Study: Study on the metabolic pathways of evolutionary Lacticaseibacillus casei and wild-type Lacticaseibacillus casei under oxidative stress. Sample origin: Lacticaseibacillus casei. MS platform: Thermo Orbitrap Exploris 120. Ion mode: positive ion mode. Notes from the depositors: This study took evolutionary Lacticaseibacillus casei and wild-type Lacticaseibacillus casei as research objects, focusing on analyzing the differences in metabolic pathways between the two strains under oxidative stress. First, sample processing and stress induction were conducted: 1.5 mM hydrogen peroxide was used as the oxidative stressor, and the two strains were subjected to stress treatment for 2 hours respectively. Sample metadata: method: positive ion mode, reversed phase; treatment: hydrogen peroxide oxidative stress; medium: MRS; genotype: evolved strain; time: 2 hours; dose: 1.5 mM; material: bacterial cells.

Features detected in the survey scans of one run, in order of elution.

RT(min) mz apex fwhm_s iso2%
3.25 886.416 3.7e6 3 -
3.25 292.139 3.7e6 3 -
3.25 322.176 3.6e6 2 -
3.25 346.234 3.5e6 2 -
3.25 337.198 3.1e6 2 -
3.25 681.359 2.9e6 2 -
3.25 235.671 2.8e6 3 -
3.25 849.379 2.5e6 2 -
3.25 286.159 2.5e6 2 -
3.25 407.193 2.2e6 2 -
3.25 404.714 2.1e6 2 -
3.25 817.749 2.1e6 1 -
3.25 554.247 2.1e6 3 -
3.25 561.799 8.3e6 2 -
3.25 305.157 6.2e6 2 -
3.25 811.894 4.8e6 2 -
3.25 352.151 4.8e6 2 -
3.25 424.693 4.2e6 2 -
3.25 592.784 2.3e6 4 -
3.25 750.362 2.2e6 3 -
3.25 409.172 2.0e6 3 -
3.25 883.760 2.9e6 3 -
3.25 851.407 2.7e6 2 -
3.25 525.305 2.4e6 2 -
3.25 556.310 2.4e6 3 -
3.25 271.178 2.3e6 2 -
3.26 774.363 8.5e6 2 23
3.26 316.212 8.0e6 2 -
3.26 665.315 4.8e6 2 -
3.26 775.714 3.7e6 3 -
3.26 294.145 3.6e6 2 -
3.26 808.419 3.5e6 2 -
3.26 295.165 3.1e6 2 -
3.26 333.160 2.8e6 2 -
3.26 814.396 2.7e6 3 -
3.26 659.289 2.4e6 2 -
3.26 332.659 2.1e6 2 -
3.26 382.161 2.1e6 3 -
3.26 622.811 2.1e6 2 -
3.26 846.881 1.2e7 2 -
3.26 330.166 9.7e6 2 -
3.26 468.744 7.0e6 3 -
3.26 642.310 6.8e6 2 -
3.26 848.751 4.9e6 3 -
3.26 592.282 4.1e6 4 -
3.26 197.129 2.7e6 2 -
3.26 778.720 2.3e6 3 -
3.26 388.254 2.2e6 3 -
3.26 936.482 2.1e6 2 -
3.26 776.048 2.1e6 3 -
3.27 261.123 9.3e6 2 -
3.27 598.320 8.0e6 2 -
3.27 669.005 6.7e6 3 -
3.27 360.223 3.9e6 3 -
3.27 114.091 3.7e6 2 -
3.27 322.666 3.2e6 2 -
3.27 782.867 3.1e6 3 -
3.27 321.658 2.8e6 2 -
3.27 756.878 2.7e6 3 -
3.27 415.219 2.6e6 4 -
3.27 712.698 2.2e6 3 -
3.27 824.411 1.1e7 3 -
3.27 300.192 9.1e6 8 -
3.27 289.646 8.8e6 2 -
3.27 500.241 8.7e6 2 -
3.27 229.118 8.5e6 2 -
3.27 385.730 7.5e6 2 -
3.27 418.219 4.6e6 3 -
3.27 842.901 4.6e6 2 -
3.27 721.695 4.2e6 3 -
3.27 417.235 3.5e6 5 -
3.27 399.236 3.2e6 2 -
3.27 769.719 3.1e6 2 -
3.27 504.243 3.0e6 1 -
3.27 568.310 2.6e6 2 -
3.27 843.752 2.5e6 3 -
3.27 338.159 2.3e6 2 -
3.27 682.322 2.3e6 2 -
3.27 417.194 2.3e6 2 -
3.27 412.735 2.2e6 2 -
3.27 211.108 2.1e6 2 -
3.28 637.323 4.5e6 3 -
3.28 623.789 4.3e6 3 -
3.28 433.741 4.0e6 2 -
3.28 338.135 3.4e6 3 -
3.28 204.123 3.1e6 2 -
3.28 673.352 1.0e7 2 -
3.28 474.256 1.0e7 2 -
3.28 602.646 6.0e6 3 -
3.28 835.435 3.9e6 3 -
3.28 227.139 3.2e6 2 -
3.28 353.164 3.0e6 2 -
3.28 667.840 2.9e6 2 -
3.28 525.291 2.2e6 2 -
3.28 257.145 2.1e6 2 -
3.29 440.232 1.6e7 2 -
3.29 187.144 1.5e7 3 -
3.29 874.454 9.5e6 2 -
3.29 879.459 9.5e6 2 16
3.29 265.155 7.0e6 2 -
